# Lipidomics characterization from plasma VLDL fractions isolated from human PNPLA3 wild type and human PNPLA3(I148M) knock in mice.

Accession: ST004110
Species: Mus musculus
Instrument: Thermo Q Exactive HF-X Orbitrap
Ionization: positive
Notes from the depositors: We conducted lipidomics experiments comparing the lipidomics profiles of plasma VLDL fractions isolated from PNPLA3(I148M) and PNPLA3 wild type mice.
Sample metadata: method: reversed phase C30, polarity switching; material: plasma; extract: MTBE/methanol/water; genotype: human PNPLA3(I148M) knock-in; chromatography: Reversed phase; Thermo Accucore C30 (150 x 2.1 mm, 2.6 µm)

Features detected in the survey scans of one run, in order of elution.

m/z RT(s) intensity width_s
578.5706 1017 1.4e5 50
240.1705 1017 1.3e5 25
364.3054 1017 1.2e5 15
432.2383 1017 1.2e5 27
263.1866 1017 1.1e5 13
215.1390 1017 9.8e4 11
243.1563 1018 2.4e5 194
425.2872 1018 2.1e5 413
496.3850 1018 1.4e5 75
1071.9397 1018 1.1e5 18
340.3323 1018 1.0e5 18
933.2714 1018 3.7e5 6
977.2969 1018 2.6e5 5
204.1595 1018 1.6e5 343
209.1648 1018 1.5e5 151
679.6351 1018 1.5e5 53
219.0859 1018 1.4e5 97
381.1494 1018 1.3e5 11
272.9697 1018 1.2e5 48
281.1599 1018 1.2e5 4
550.5394 1018 1.0e5 18
353.1929 1018 9.2e4 8
959.2866 1019 3.1e5 6
356.9092 1019 1.3e5 13
987.8947 1019 1.2e5 11
278.1601 1019 1.0e5 11
337.1601 1019 1.0e5 8
228.1169 1019 9.4e4 8
230.1751 1019 9.4e4 33
252.1447 1020 1.9e5 245
409.1982 1020 1.2e5 12
813.6843 1021 2.5e5 11
309.1671 1022 1.0e5 20
297.1921 1022 9.0e4 5
748.5213 1023 1.2e5 11
747.5236 1024 1.3e5 8
266.1475 1024 1.2e5 31
212.1757 1024 1.2e5 28
564.5362 1024 1.1e5 22
307.1877 1025 1.1e5 8
